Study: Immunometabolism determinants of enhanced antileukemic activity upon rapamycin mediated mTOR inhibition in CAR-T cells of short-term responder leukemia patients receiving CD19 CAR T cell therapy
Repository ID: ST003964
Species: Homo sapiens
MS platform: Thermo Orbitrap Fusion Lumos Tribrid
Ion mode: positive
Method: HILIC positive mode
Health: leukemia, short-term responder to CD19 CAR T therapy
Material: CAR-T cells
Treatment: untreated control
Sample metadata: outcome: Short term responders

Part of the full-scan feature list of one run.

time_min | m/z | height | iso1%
6.94 | 144.9888 | 2.6e5 | -
6.94 | 141.0659 | 2.0e5 | -
6.94 | 94.0651 | 1.2e5 | -
6.94 | 693.5252 | 1.2e5 | -
6.95 | 87.0552 | 6.4e5 | -
6.95 | 364.1423 | 2.4e5 | -
6.95 | 123.0552 | 1.3e5 | -
6.96 | 212.9915 | 1.2e5 | -
6.96 | 452.3946 | 1.2e5 | -
6.97 | 137.1073 | 5.0e5 | -
6.97 | 101.1074 | 4.8e5 | -
6.97 | 163.1230 | 1.6e5 | -
6.97 | 205.0036 | 1.5e5 | -
6.98 | 813.6835 | 1.3e6 | 57
6.98 | 247.1667 | 1.0e6 | -
6.98 | 102.0913 | 3.8e5 | -
6.98 | 121.0841 | 2.9e5 | -
6.98 | 788.6715 | 1.6e5 | -
6.98 | 629.1953 | 1.4e5 | -
6.99 | 202.2165 | 9.3e5 | -
6.99 | 88.0504 | 6.7e5 | -
6.99 | 211.9931 | 2.9e5 | -
6.99 | 551.6318 | 2.0e5 | -
7.00 | 129.1022 | 9.5e5 | -
7.00 | 706.5912 | 2.3e5 | -
7.00 | 811.6675 | 1.6e5 | 49
7.00 | 75.0998 | 8.9e5 | -
7.00 | 139.1230 | 7.9e5 | -
7.00 | 73.0760 | 5.0e5 | -
7.00 | 134.0964 | 1.9e5 | -
7.00 | 248.1699 | 1.5e5 | -
7.00 | 186.1602 | 1.3e5 | -
7.00 | 141.1022 | 1.2e5 | -
7.01 | 144.9895 | 2.5e5 | -
7.01 | 816.7012 | 2.0e5 | -
7.01 | 211.1805 | 1.4e5 | -
7.02 | 787.6680 | 3.4e5 | -
7.02 | 196.1445 | 3.2e5 | -
7.02 | 99.0917 | 1.6e5 | -
7.02 | 759.6370 | 1.4e5 | -
7.02 | 275.0946 | 1.2e5 | -
7.03 | 86.0964 | 6.3e5 | -
7.03 | 73.0760 | 5.1e5 | -
7.03 | 675.5430 | 2.5e5 | -
7.03 | 114.0662 | 2.1e5 | -
7.03 | 224.1759 | 2.0e5 | -
7.03 | 181.1700 | 1.3e5 | -
7.03 | 110.0601 | 1.3e5 | -
7.04 | 90.0913 | 2.4e5 | -
7.04 | 106.0650 | 2.1e5 | -
7.04 | 127.0978 | 1.2e5 | -
7.04 | 401.2068 | 1.2e5 | -
7.05 | 88.0756 | 1.1e6 | 7
7.05 | 81.0447 | 7.8e5 | -
7.05 | 102.1316 | 6.1e5 | -
7.05 | 127.0866 | 5.1e5 | -
7.05 | 170.1288 | 4.1e5 | -
7.05 | 145.0972 | 2.0e5 | -
7.05 | 197.1648 | 1.9e5 | -
7.05 | 96.0444 | 1.3e5 | -
7.06 | 102.1313 | 5.6e5 | -
7.06 | 115.0866 | 5.5e5 | -
7.06 | 731.6058 | 3.6e5 | 56
7.06 | 546.4879 | 1.9e5 | -
7.06 | 106.0651 | 1.9e5 | -
7.06 | 126.0549 | 1.4e5 | -
7.07 | 550.6285 | 4.5e5 | -
7.07 | 182.1652 | 4.1e5 | -
7.07 | 226.0824 | 1.3e5 | -
7.08 | 304.3001 | 1.3e5 | -
7.09 | 75.0553 | 1.8e5 | -
7.10 | 228.0198 | 9.6e5 | -
7.10 | 262.0856 | 1.5e5 | -
7.12 | 344.2279 | 1.9e5 | -
7.13 | 725.5569 | 1.3e5 | 56
7.14 | 232.9983 | 4.0e5 | -
7.14 | 284.3313 | 1.4e5 | -
7.15 | 139.1229 | 6.8e5 | -
7.15 | 360.3626 | 1.8e5 | -
7.15 | 717.5902 | 1.8e5 | -
7.15 | 689.5589 | 1.5e5 | -
7.15 | 242.2844 | 1.3e5 | -
7.17 | 86.0964 | 9.0e5 | -
7.17 | 705.5848 | 6.2e5 | -
7.18 | 92.0576 | 1.4e5 | -
7.20 | 121.9661 | 5.5e5 | -
7.23 | 236.1759 | 1.2e5 | -
7.24 | 759.5641 | 3.9e5 | -
7.25 | 81.0447 | 8.0e5 | -
7.25 | 139.9879 | 4.9e5 | -
7.25 | 102.1319 | 3.1e5 | -
7.25 | 432.2802 | 1.2e5 | -
7.26 | 121.9661 | 5.5e5 | -
7.26 | 103.9553 | 4.8e5 | -
7.26 | 266.9252 | 3.5e5 | -
7.26 | 502.2926 | 1.3e5 | -
7.27 | 86.0964 | 1.3e6 | -
7.27 | 88.0505 | 8.2e5 | -
7.28 | 388.2542 | 1.4e5 | -
7.29 | 164.9671 | 1.4e5 | -
7.29 | 429.2895 | 1.2e5 | -
7.30 | 81.0447 | 8.5e5 | -
7.30 | 111.0553 | 4.9e5 | -
7.30 | 100.1121 | 3.2e5 | -
7.30 | 203.9712 | 1.3e5 | -
7.31 | 88.0505 | 1.1e6 | -
7.31 | 156.1131 | 6.7e5 | -
7.31 | 139.1230 | 5.9e5 | -
7.31 | 235.2382 | 1.8e5 | -
7.31 | 183.0616 | 1.4e5 | -
7.31 | 241.0967 | 1.2e5 | -
7.33 | 122.0812 | 2.6e5 | -
7.33 | 162.9689 | 2.6e5 | -
7.34 | 443.3053 | 1.3e5 | -
7.35 | 187.2250 | 3.1e5 | -
7.36 | 537.8791 | 1.6e5 | -
7.37 | 167.9641 | 3.3e5 | -
7.37 | 199.9989 | 1.7e5 | -
7.38 | 124.0869 | 1.0e6 | -
7.38 | 204.9949 | 7.7e5 | -
7.38 | 119.1260 | 7.0e5 | -
7.38 | 201.9757 | 4.2e5 | -
7.39 | 165.0509 | 5.7e5 | -
7.39 | 165.9653 | 4.8e5 | -
7.39 | 206.9919 | 4.0e5 | 19
7.39 | 181.9790 | 1.4e5 | -
7.39 | 154.9774 | 1.4e5 | -
7.40 | 163.9684 | 8.2e5 | -
7.40 | 199.0390 | 1.2e5 | -
7.41 | 139.9879 | 8.2e5 | -
7.41 | 139.1230 | 5.3e5 | -
7.41 | 256.3000 | 4.4e5 | -
7.41 | 203.9955 | 2.2e5 | -
7.41 | 154.0050 | 1.6e5 | -
7.41 | 197.0008 | 1.3e5 | -
7.42 | 164.0069 | 6.2e5 | -
7.42 | 184.0030 | 4.5e5 | -
7.42 | 158.0125 | 3.8e5 | -
7.43 | 124.0869 | 8.7e5 | -
7.43 | 202.9942 | 2.7e5 | -
7.43 | 159.9700 | 2.6e5 | -
7.44 | 429.2734 | 1.3e5 | -
7.45 | 157.9746 | 6.5e5 | -
7.45 | 214.9876 | 5.0e5 | -
7.45 | 141.9834 | 3.3e5 | -
7.45 | 202.0003 | 2.3e5 | -
7.45 | 343.2955 | 1.8e5 | -
7.45 | 182.0317 | 1.6e5 | -
7.46 | 457.3044 | 1.9e5 | -
7.46 | 155.9742 | 1.3e5 | -
7.47 | 125.1073 | 1.2e6 | -
7.47 | 238.0487 | 3.5e5 | -
7.47 | 175.9853 | 1.6e5 | -
7.48 | 216.0278 | 5.4e5 | -
7.48 | 95.0603 | 3.9e5 | -
7.48 | 264.1014 | 2.1e5 | -
7.48 | 102.1315 | 1.8e5 | -
7.49 | 81.0447 | 7.7e5 | -
7.49 | 204.0197 | 1.2e5 | -
7.51 | 200.0231 | 3.2e5 | -
7.51 | 175.0012 | 2.8e5 | -
7.52 | 218.0233 | 2.3e5 | -
7.53 | 117.1135 | 2.8e5 | -
7.53 | 86.0964 | 1.3e6 | -
7.54 | 125.1073 | 1.2e6 | -
7.54 | 197.0332 | 1.9e5 | -
7.54 | 240.0469 | 1.8e5 | -
7.54 | 158.0021 | 1.6e5 | -
7.59 | 235.0499 | 1.3e6 | -
7.59 | 124.0869 | 7.4e5 | -
7.59 | 122.0964 | 6.8e5 | -
7.59 | 173.0332 | 5.3e5 | -
7.59 | 156.0066 | 3.6e5 | -
7.59 | 291.1077 | 2.6e5 | -
7.59 | 175.0287 | 2.0e5 | -
7.60 | 234.0579 | 2.3e5 | -
7.61 | 95.0603 | 3.5e5 | -
7.61 | 123.0804 | 2.0e5 | -
7.62 | 103.1314 | 6.8e5 | -
7.63 | 214.0597 | 2.6e5 | -
7.63 | 742.5375 | 2.2e5 | -
7.63 | 627.5345 | 1.8e5 | 50
7.65 | 241.7055 | 2.1e5 | -
7.65 | 290.1172 | 1.4e5 | -
7.66 | 74.0964 | 1.3e6 | -
7.66 | 237.0474 | 2.1e5 | -
7.66 | 743.5411 | 1.3e5 | -
7.66 | 218.2115 | 1.2e5 | -
7.67 | 572.3344 | 1.7e5 | 47
7.68 | 241.2038 | 5.9e5 | -
7.68 | 157.1699 | 2.6e5 | -
7.69 | 124.0869 | 6.9e5 | -
7.70 | 119.1259 | 5.2e5 | -
7.70 | 481.3999 | 3.5e5 | -
7.71 | 95.0603 | 3.9e5 | -
7.75 | 277.1911 | 3.9e5 | -
7.76 | 268.9985 | 1.6e5 | -
7.77 | 139.1230 | 4.3e5 | -
7.78 | 86.0964 | 1.1e6 | -
7.79 | 120.0808 | 2.8e5 | -
